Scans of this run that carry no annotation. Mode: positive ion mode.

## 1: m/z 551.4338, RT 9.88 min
mz_values = np.array([89.0343,257.2460,285.2241,294.2344,295.1953,296.1974,297.2134,299.1914,303.2384,313.2049,314.2130,331.2142,332.2186,353.2491,401.2721,404.3403,413.3530,413.8538,414.3479,419.1814,419.8143,422.3506,422.8444,424.7796,426.8349,431.3918,532.4440,551.4373])
intensity_values = np.array([12.5,14.1,23.3,17.9,65.7,13.5,12.3,12.7,19.8,99.8,24.3,100.0,16.0,12.3,13.1,17.3,26.2,25.0,17.9,23.9,12.1,28.5,17.7,12.1,13.3,12.9,12.5,25.0])

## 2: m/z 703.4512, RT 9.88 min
mz_values = np.array([177.0041,184.0732,185.0778,263.1250,282.2771,313.2021,331.2233,337.2868,365.2995,366.2993,419.1747,420.1932,530.3490,551.5031,561.4880,562.4979,563.5314,565.5430,566.5389,618.8101,650.3839,659.2907,659.4850,660.2913,700.4954,701.5291,703.4510])
intensity_values = np.array([2.5,23.6,2.0,2.2,3.9,3.7,1.8,1.6,7.8,2.1,1.7,1.8,2.9,2.3,3.3,1.9,2.7,2.8,5.9,2.6,2.3,3.5,1.9,4.4,2.0,2.4,100.0])

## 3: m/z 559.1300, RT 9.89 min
mz_values = np.array([261.2111,295.1974,296.7233,301.2123,302.2138,303.2175,307.2668,313.2181,319.2140,432.3015,432.8097,478.2527,478.7323,484.9441,487.2460,513.1171,552.3447,559.1301])
intensity_values = np.array([6.3,7.8,6.7,100.0,19.7,8.7,4.4,9.1,5.3,4.6,7.0,6.7,7.5,7.1,7.1,9.1,6.3,63.2])

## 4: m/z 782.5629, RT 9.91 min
mz_values = np.array([124.9959,146.9826,184.0743,301.2020,399.7595,400.2752,417.3266,467.2556,478.3492,480.3479,528.7150,576.5239,577.5220,580.7431,599.4892,603.5330,646.4438,683.3459,780.5289,782.5576])
intensity_values = np.array([12.0,29.5,100.0,6.8,13.0,8.8,7.4,7.0,8.3,8.8,8.6,12.3,9.1,8.6,10.8,5.9,9.0,8.7,8.6,60.4])

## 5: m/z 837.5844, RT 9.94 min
mz_values = np.array([184.0708,546.6840,619.1005,652.5935,704.4322,744.7377,834.5750,837.5869])
intensity_values = np.array([10.7,8.7,7.4,10.2,5.5,5.0,10.2,100.0])

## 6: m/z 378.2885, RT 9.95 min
mz_values = np.array([89.1223,103.0210,112.0285,114.0202,121.0314,131.0014,149.0119,152.9995,223.0493,241.0588,245.1638,246.1587,272.8875,274.9035,290.9077,295.1957,313.2079,323.2262,324.2390,331.2193,332.2296,341.2371,342.2310,354.2352,359.2397,360.2479,361.8896,378.2888])
intensity_values = np.array([3.3,2.2,19.4,3.8,2.5,10.8,7.4,2.6,12.1,1.8,10.4,2.6,1.6,2.2,1.5,2.4,3.0,7.3,3.3,2.6,1.8,7.6,3.2,1.6,4.6,2.5,2.6,100.0])

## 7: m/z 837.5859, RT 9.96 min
mz_values = np.array([146.9842,184.0734,262.0492,359.2124,359.2387,369.2164,378.2934,378.7870,479.2987,586.3194,745.1543,790.5131,835.6603,835.9005,837.5887])
intensity_values = np.array([6.0,17.3,7.1,7.8,6.7,11.1,5.6,7.7,6.8,8.2,7.0,7.3,9.3,5.2,100.0])

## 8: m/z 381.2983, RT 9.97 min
mz_values = np.array([103.0238,112.0288,112.9919,113.0297,121.0337,131.0018,149.0136,150.0162,167.0246,223.0485,227.0403,245.1592,246.1612,247.1584,323.2267,324.2317,325.2342,327.2183,341.2397,342.2418,345.2440,359.2475,360.2499,378.2856,378.7903,379.2931,379.7955,381.2986])
intensity_values = np.array([3.1,20.0,2.0,2.2,2.1,20.9,7.9,1.7,1.6,5.2,1.8,11.0,4.4,1.6,8.4,3.9,1.5,1.6,13.7,6.0,1.6,7.9,5.6,9.3,21.8,11.0,3.4,100.0])

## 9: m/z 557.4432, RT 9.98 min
mz_values = np.array([112.0278,121.0332,223.0496,245.1575,246.1596,247.1513,323.2266,341.2348,359.2473,378.2896,378.7914,379.2903,379.7950,415.2724,416.2787,557.4424])
intensity_values = np.array([37.8,3.3,23.7,33.6,3.8,3.2,3.1,6.7,4.1,100.0,55.3,13.6,6.5,10.2,3.4,33.3])

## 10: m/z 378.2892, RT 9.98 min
mz_values = np.array([88.9873,103.0246,109.1032,112.0280,112.9907,113.0318,121.0321,131.0014,132.0065,135.0052,149.0127,167.0189,172.1221,223.0489,224.0557,225.0537,245.1589,246.1618,267.2749,323.2266,324.2290,341.2363,341.2967,342.2402,359.2461,359.3071,360.2530,378.2913])
intensity_values = np.array([0.6,0.9,0.7,14.3,0.8,0.8,1.6,6.3,0.7,0.7,4.1,0.7,0.6,12.1,1.7,0.7,10.1,1.0,0.7,5.6,1.2,9.3,1.0,1.9,6.6,0.6,1.2,100.0])

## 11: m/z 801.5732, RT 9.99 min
mz_values = np.array([177.0062,184.0742,323.2249,324.2289,327.2175,341.2372,342.2427,359.2479,360.2452,362.2431,367.2440,381.3002,397.2649,415.2753,416.2763,433.2885,443.2690,444.2715,447.2585,461.2817,462.2773,576.9192,755.5735,756.5711,757.5780,799.6193,801.5724])
intensity_values = np.array([3.3,8.3,45.4,9.7,3.4,62.5,11.9,44.2,12.5,4.6,4.0,3.0,14.0,7.1,5.7,3.2,100.0,21.1,3.5,8.3,3.4,3.7,23.7,9.1,4.5,4.8,30.0])

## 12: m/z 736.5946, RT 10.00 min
mz_values = np.array([184.0732,245.1600,378.2905,378.7927,379.2930,381.2999,382.3016,557.4445,557.9464,558.4484])
intensity_values = np.array([3.2,21.6,37.5,16.4,6.0,100.0,18.1,23.4,16.6,9.6])

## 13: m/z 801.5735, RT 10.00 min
mz_values = np.array([112.9923,177.0091,178.0135,184.0737,323.2271,324.2304,327.2143,341.2384,342.2396,343.2447,359.2476,360.2556,377.2542,397.2619,398.2654,415.2737,442.0703,443.2673,443.3696,444.2732,445.2688,461.2772,681.5402,755.5701,756.5737,757.5768,798.6170,801.5771])
intensity_values = np.array([7.5,6.0,4.7,8.9,43.8,11.1,5.0,83.0,20.1,6.0,45.5,11.7,11.6,16.1,6.2,9.6,4.5,100.0,4.5,23.4,9.3,11.5,5.7,29.6,17.3,5.7,5.6,42.6])

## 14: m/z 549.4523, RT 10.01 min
mz_values = np.array([104.0421,207.0719,208.0738,209.0646,220.0940,237.1619,238.1664,245.1600,320.3454,366.6804,370.3010,370.8027,371.3034,371.8027,372.3155,378.3029,378.7902,393.3793,399.2940,400.2993,401.2898,417.3005,421.3272,441.0858])
intensity_values = np.array([28.5,16.1,7.4,8.4,9.3,14.9,14.3,7.3,6.5,8.3,100.0,46.3,25.1,18.7,8.4,6.5,6.5,7.0,24.0,17.2,6.0,10.0,8.0,6.0])

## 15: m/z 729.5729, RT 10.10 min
mz_values = np.array([104.0392,184.0735,237.1711,341.2946,370.2972,370.7991,371.2634,371.3956,371.7635,372.2713,380.2753,380.7707,381.7752,399.2963,520.8812,543.4962,549.4542,549.9578,550.4199,550.9220,551.4176,551.9209,552.4172,557.4378,577.5331,685.4429,686.4403,726.5558])
intensity_values = np.array([8.0,38.4,17.9,11.7,36.3,21.2,51.8,7.4,24.5,13.4,20.3,10.0,9.1,13.2,7.4,9.3,38.9,27.6,100.0,44.8,34.0,9.8,12.9,8.2,15.8,14.9,7.2,13.6])

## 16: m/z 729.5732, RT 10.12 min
mz_values = np.array([184.0744,237.1700,238.1725,267.2654,341.3042,362.2600,362.7611,370.2994,370.8003,371.2655,371.7659,372.2676,378.2914,380.2725,380.7708,399.2949,400.2985,417.3054,455.3159,473.3242,474.3337,549.4539,549.9557,550.4154,550.9220,551.4205,551.9215,577.5211])
intensity_values = np.array([11.6,41.8,6.1,6.1,8.2,9.9,8.2,55.4,38.9,100.0,46.5,9.9,10.1,31.2,14.1,13.6,7.4,7.4,7.7,7.1,5.6,24.9,31.6,70.0,57.3,23.6,8.0,8.6])

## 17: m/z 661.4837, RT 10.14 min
mz_values = np.array([109.1038,495.2717,522.5233,523.4808,524.5146,661.4836])
intensity_values = np.array([5.5,8.2,7.3,10.7,12.2,100.0])

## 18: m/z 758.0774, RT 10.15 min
mz_values = np.array([135.0079,184.0753,185.0722,267.2706,295.1967,321.2137,331.2238,340.2270,363.2614,397.2777,401.2712,402.2665,402.7749,419.2833,475.3011,478.3222,504.3413,577.9236,578.4390,578.9214,579.4161,579.9083,579.9415,580.4202,741.5712,742.5723,743.5740,744.5544])
intensity_values = np.array([16.0,100.0,8.4,18.2,6.8,6.5,8.3,7.7,11.7,9.6,27.8,7.0,10.1,7.8,18.4,17.4,7.6,8.5,8.2,14.6,14.8,15.9,15.0,11.6,61.5,32.4,10.8,7.4])

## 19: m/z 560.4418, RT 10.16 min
mz_values = np.array([112.0274,131.0011,149.0135,208.1357,223.0474,226.1527,245.1584,246.1639,254.1663,323.2266,324.2307,341.2349,341.3064,342.2378,359.2457,378.2891,378.7915,379.2955,379.7980,380.2904,380.7937,415.2744,416.2768,557.4434,557.9429,558.4459])
intensity_values = np.array([9.9,6.8,3.8,3.8,15.9,3.6,22.3,4.1,3.3,7.9,3.5,14.8,5.6,3.9,6.2,100.0,51.9,19.0,7.0,5.0,3.8,10.8,4.0,27.9,21.2,18.9])

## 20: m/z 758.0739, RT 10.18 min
mz_values = np.array([135.0105,184.0735,185.0729,319.1977,321.2148,339.2161,383.3430,397.2558,397.7682,399.2546,401.2788,402.7750,478.3252,479.3343,504.3409,511.8096,576.2993,578.4143,578.9221,579.4171,579.9210,580.4208,581.8985,639.2937,653.4858,741.5767,742.5729,755.4634])
intensity_values = np.array([5.1,100.0,5.5,4.3,5.9,4.1,4.1,7.3,6.1,4.5,4.5,4.4,9.6,4.5,4.3,4.5,4.7,7.4,14.9,9.6,5.7,5.1,4.3,4.1,6.0,9.4,5.5,4.0])

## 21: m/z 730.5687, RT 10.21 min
mz_values = np.array([184.0735,237.1716,362.2592,370.2992,371.2644,371.7621,378.2925,380.2676,389.2747,399.2969,543.4947,549.4509,549.9525,550.4180,550.9182,551.4247,551.9001,551.9324,552.4222,552.9324,577.5161,578.5203,667.4921,686.4489,726.5625,727.4472,727.5543,728.5789])
intensity_values = np.array([42.2,7.8,7.4,9.6,34.6,30.2,9.5,12.5,6.4,6.3,6.3,7.3,7.8,100.0,51.8,21.2,8.1,6.3,7.3,6.5,13.5,6.7,9.4,7.6,8.4,7.3,6.6,10.2])

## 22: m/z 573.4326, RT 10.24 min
mz_values = np.array([184.0793,222.0306,378.2761,378.8086,401.7498,430.3181,512.5026,527.2178,539.3489,553.1970,553.6747,571.3913,573.4351])
intensity_values = np.array([6.4,5.6,5.8,6.5,5.6,5.6,6.2,7.1,5.8,4.5,6.3,3.7,100.0])

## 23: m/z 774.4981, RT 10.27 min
mz_values = np.array([121.1081,146.9841,164.0110,184.0745,185.0746,195.0002,381.2990,387.2954,413.2592,494.5591,543.4977,577.4951,593.4395,605.5613,606.5479,607.4005,633.5248,651.6270,703.3280,706.2159,709.4612,713.6978,770.5458,771.4661,771.5213,772.5297,772.5837,774.5066])
intensity_values = np.array([5.5,4.5,9.1,93.9,8.4,10.7,5.9,8.8,5.6,5.2,5.5,4.8,4.5,7.1,6.2,4.6,6.8,7.8,6.9,6.9,9.2,7.0,5.8,8.1,4.7,6.9,15.0,100.0])

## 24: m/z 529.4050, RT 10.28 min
mz_values = np.array([371.2621,426.3302,478.3279,501.6526,515.3169,529.4103])
intensity_values = np.array([4.8,6.3,4.8,8.1,12.3,100.0])

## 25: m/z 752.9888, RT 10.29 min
mz_values = np.array([178.0290,184.0695,299.2679,387.1909,392.2881,429.2436,504.3485,543.4840,570.5263,573.4733,577.5199,578.5176,599.5017,611.5446,625.7802,677.6242,725.5455,749.5201,752.9846])
intensity_values = np.array([14.0,26.2,16.8,12.5,13.1,14.9,15.9,11.6,17.4,23.5,22.9,25.0,25.0,19.8,20.4,18.3,14.6,25.0,100.0])

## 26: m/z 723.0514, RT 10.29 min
mz_values = np.array([51.9158,146.9835,176.9907,184.0750,185.0824,362.7611,364.2892,380.2710,415.2671,462.8113,463.2962,507.3595,520.5173,542.1982,542.4932,543.4972,544.4882,545.8502,666.1323,666.4803,667.4861,668.4897,686.4377,687.4315,719.5721,720.5554,721.4363,723.0448])
intensity_values = np.array([8.6,5.9,6.7,20.9,5.9,8.6,8.8,8.0,8.5,5.6,7.7,7.0,10.2,8.8,100.0,27.6,5.9,6.8,6.2,42.4,23.6,9.8,12.3,7.1,6.5,8.9,7.6,6.7])

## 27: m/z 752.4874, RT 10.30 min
mz_values = np.array([110.1403,111.1171,118.0929,146.9822,187.1165,267.2668,361.2709,371.7588,507.7060,529.0214,551.4335,551.5074,573.4954,577.5103,629.2072,668.7066,703.4523,709.3606,710.5611,711.3830,725.5510,749.5723,749.9958,750.5267,752.4844])
intensity_values = np.array([8.5,8.5,8.9,14.9,9.1,7.4,21.0,13.8,8.5,10.2,8.9,6.5,5.7,8.1,8.1,6.1,5.4,9.5,8.9,8.7,7.9,5.8,6.1,11.2,100.0])

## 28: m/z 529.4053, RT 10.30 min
mz_values = np.array([180.9612,221.1101,240.0301,262.2563,264.2840,348.1765,371.2582,371.7618,372.2593,380.2558,391.7665,392.7882,478.3487,509.6619,513.6741,514.9740,527.4172,529.4091])
intensity_values = np.array([7.0,7.8,6.7,11.9,6.8,7.2,11.2,5.9,5.3,12.6,6.2,7.3,4.8,7.0,7.6,6.3,8.1,100.0])

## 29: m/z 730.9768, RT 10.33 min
mz_values = np.array([109.1034,184.0743,185.0776,293.2755,380.2928,449.8288,544.4953,547.4764,550.9246,563.8878,577.5150,578.5195,579.5414,591.5430,727.5552,728.4858,728.5533,730.9772])
intensity_values = np.array([5.3,63.6,5.6,6.0,9.3,8.2,12.4,11.5,17.5,8.1,50.8,10.2,14.6,5.3,24.6,5.6,6.0,100.0])

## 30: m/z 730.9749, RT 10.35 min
mz_values = np.array([135.1181,184.0744,185.0698,211.2079,221.1425,221.8351,293.2962,489.2888,544.5055,545.5090,547.4749,549.4875,550.4109,551.5056,564.5377,571.3734,577.5176,578.5338,579.5293,620.1686,668.4875,705.0977,726.5627,727.4967,727.5689,728.4994,729.0088,730.9767])
intensity_values = np.array([5.4,46.4,4.2,4.2,6.3,7.1,3.9,5.8,11.0,8.7,6.7,6.0,5.8,7.3,4.2,6.8,11.2,11.8,4.9,4.4,10.2,5.8,6.7,5.8,11.3,7.3,4.6,100.0])

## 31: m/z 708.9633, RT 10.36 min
mz_values = np.array([184.0740,185.0798,186.0795,422.4543,550.5219,551.5092,565.5167,566.5402,696.2464,697.9609,705.5685,705.9476,705.9879,706.5584,707.4358,708.9610])
intensity_values = np.array([56.6,9.6,9.4,9.3,6.5,6.8,10.3,11.8,9.6,6.7,51.9,6.2,8.6,12.9,7.9,100.0])

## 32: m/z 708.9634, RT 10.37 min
mz_values = np.array([124.9930,184.0746,185.0758,186.0769,266.2779,342.2947,563.7645,564.5392,565.5259,566.5327,567.4725,567.5500,568.5165,627.7062,704.5754,705.5010,705.5692,706.4867,706.5524,706.5840,707.0027,707.3713,708.9663])
intensity_values = np.array([5.4,45.7,12.6,12.0,3.1,3.2,4.8,4.8,5.4,4.4,4.7,3.7,8.5,5.4,6.2,3.7,28.5,5.5,9.4,9.5,4.6,3.9,100.0])

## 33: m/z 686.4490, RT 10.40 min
mz_values = np.array([164.0085,184.0740,285.2421,333.1390,371.2550,404.2927,523.4818,544.4766,546.3311,546.4795,547.5156,683.9430,686.4500])
intensity_values = np.array([3.9,3.8,3.5,5.3,5.4,5.3,5.8,4.0,5.8,3.7,4.6,3.8,100.0])

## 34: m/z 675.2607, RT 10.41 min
mz_values = np.array([128.0338,242.9260,407.1410,408.1469,409.1467,410.3250,536.5438,537.5386,598.2238,673.5057,675.2615])
intensity_values = np.array([10.1,8.2,46.3,6.7,9.2,9.3,18.9,7.8,5.5,9.3,100.0])

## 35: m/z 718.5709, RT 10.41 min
mz_values = np.array([184.0735,189.0472,341.2899,407.1400,408.1434,409.1550,424.3200,506.3888,509.7017,542.4335,550.4088,603.7540,638.7603,675.2653,676.2670,677.2598,678.2571,679.2726,680.2087,686.4456,686.9551,694.4302,697.3896,698.8878,715.4754,716.4777,716.9542,718.5740])
intensity_values = np.array([32.0,5.4,5.4,47.2,6.2,4.5,5.6,5.0,5.1,5.1,7.8,5.0,5.4,100.0,35.2,14.8,6.4,5.8,6.5,11.3,10.0,4.8,4.7,5.9,4.6,5.3,7.4,13.5])

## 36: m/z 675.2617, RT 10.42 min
mz_values = np.array([109.1055,133.0913,219.0657,282.2770,313.2710,334.2585,407.1440,408.1435,409.1363,425.1506,426.1333,536.5415,537.5339,653.2836,672.4342,675.2618])
intensity_values = np.array([4.2,5.2,3.2,5.9,3.8,3.1,100.0,16.6,10.9,3.2,3.2,5.5,3.6,5.2,4.0,91.4])

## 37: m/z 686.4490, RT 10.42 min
mz_values = np.array([164.0101,184.0764,523.4650,545.4593,615.4910,644.4504,683.5164,683.9600,684.4801,686.4507])
intensity_values = np.array([3.4,2.2,1.8,2.9,1.7,1.9,1.7,3.5,3.9,100.0])

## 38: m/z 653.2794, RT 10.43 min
mz_values = np.array([99.0278,147.1151,159.0809,219.0068,231.0882,239.0494,243.0245,255.0180,273.0368,295.1239,299.0831,329.0932,330.1030,353.0010,355.0018,387.8263,409.0628,409.1422,410.0640,411.0762,429.0266,541.1548,542.1601,543.1375,563.9352,597.2273,598.2229,653.2853])
intensity_values = np.array([8.5,10.9,4.9,5.1,5.0,6.3,3.7,5.8,8.2,5.0,7.9,11.7,6.6,24.0,6.3,6.2,20.8,5.2,5.3,3.9,6.1,33.9,12.3,5.9,5.1,15.3,6.7,100.0])

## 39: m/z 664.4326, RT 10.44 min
mz_values = np.array([184.0660,314.2749,380.2774,424.8029,522.4810,523.4751,524.5032,525.4934,552.3250,628.7407,661.9512,662.4554,662.5334,664.4379])
intensity_values = np.array([4.6,4.5,4.8,3.6,5.6,5.9,12.4,6.5,2.8,3.9,5.5,5.3,2.9,100.0])

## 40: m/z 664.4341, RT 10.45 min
mz_values = np.array([181.0059,184.0730,225.2224,254.2417,264.2687,265.2842,385.2325,421.2402,495.2703,506.4894,522.4907,523.4794,524.5003,525.5066,526.4971,538.5146,541.7377,631.6998,660.3158,661.4137,661.4872,661.9423,662.5324,662.6796,664.4373])
intensity_values = np.array([1.4,3.4,1.2,1.5,1.0,0.9,0.9,1.3,2.1,1.1,5.6,11.6,10.4,2.2,1.7,0.9,1.3,1.4,1.1,1.4,1.7,2.0,1.6,1.0,100.0])

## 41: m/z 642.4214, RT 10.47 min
mz_values = np.array([102.0681,210.1917,264.2715,336.7390,387.6968,392.8714,414.8280,452.7353,471.0916,486.7919,518.7753,539.9036,559.3539,638.3708,639.4916,639.9504,640.4464,642.4233])
intensity_values = np.array([2.7,3.3,2.4,3.1,3.5,2.7,2.3,3.1,3.4,2.1,2.3,3.2,3.1,2.1,2.9,2.5,3.3,100.0])

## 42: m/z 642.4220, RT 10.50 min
mz_values = np.array([116.0553,133.0862,144.0749,414.8350,449.8457,471.1102,472.1005,473.0944,561.7695,573.4208,596.8232,623.0866,627.1805,633.2061,634.7941,639.4150,639.9289,640.4172,640.5287,640.6991,642.4248])
intensity_values = np.array([0.8,1.4,0.9,0.8,0.9,1.0,0.6,0.7,0.8,1.8,0.6,0.8,0.6,0.7,0.7,1.9,1.5,1.1,0.6,0.7,100.0])

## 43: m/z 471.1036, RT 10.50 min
mz_values = np.array([116.0555,118.0447,128.1497,172.1170,173.1185,208.0755,243.1278,395.1664,455.9398,456.1609,471.1053])
intensity_values = np.array([12.4,6.3,7.6,29.1,8.5,4.5,6.6,8.2,6.0,8.6,100.0])

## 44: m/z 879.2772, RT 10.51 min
mz_values = np.array([116.0526,172.1162,286.0352,471.1068,472.1082,473.1040,474.1025,475.1036])
intensity_values = np.array([7.4,21.6,5.7,100.0,25.6,55.3,12.5,7.9])

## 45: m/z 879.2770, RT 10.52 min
mz_values = np.array([116.0523,128.1419,172.1165,173.1168,268.0273,286.0385,288.0322,471.1056,472.1082,473.1030,474.1036,475.0998])
intensity_values = np.array([6.5,3.4,21.5,3.7,3.2,4.0,3.2,100.0,28.7,73.4,13.9,9.1])

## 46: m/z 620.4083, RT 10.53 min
mz_values = np.array([133.0531,441.2785,460.8038,499.8283,599.7794,616.5220,617.4474,617.9068,618.4283,620.4119])
intensity_values = np.array([2.6,2.7,2.4,2.6,2.6,2.5,3.0,2.8,1.7,100.0])

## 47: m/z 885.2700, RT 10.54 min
mz_values = np.array([172.1162,471.1077,472.1064,473.1037,474.1073,475.1016,476.1022])
intensity_values = np.array([4.1,30.4,17.1,100.0,42.8,28.9,6.7])

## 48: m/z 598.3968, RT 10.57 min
mz_values = np.array([133.0835,144.0813,177.1177,221.1460,243.1279,487.7856,587.9007,595.3959,595.5644,595.8817,595.9379,595.9792,596.3986,596.8770,598.3972])
intensity_values = np.array([1.2,0.8,0.8,0.5,0.9,0.8,0.9,1.2,0.6,0.5,0.7,0.5,1.2,0.5,100.0])

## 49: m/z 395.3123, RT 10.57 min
mz_values = np.array([231.9382,337.2316,356.2430,395.3118])
intensity_values = np.array([6.0,9.3,4.1,100.0])

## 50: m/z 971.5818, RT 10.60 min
mz_values = np.array([529.2886,693.3948,750.4537,796.6618,967.7296,969.5764,971.5856])
intensity_values = np.array([5.4,2.8,2.9,3.7,4.3,3.5,100.0])

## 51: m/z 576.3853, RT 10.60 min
mz_values = np.array([133.0867,177.1124,256.8862,309.2077,450.2652,565.3790,573.4350,573.8759,576.3837])
intensity_values = np.array([3.5,4.2,4.9,5.0,3.6,4.6,4.6,4.4,100.0])

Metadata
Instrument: maXis
Time: baseline (visit 1)
Method: C18 reversed-phase UPLC, maXis Q-TOF, positive ESI
Clinical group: chronic periodontitis
Study: Periodontitis
Tags: periodontitis
MassIVE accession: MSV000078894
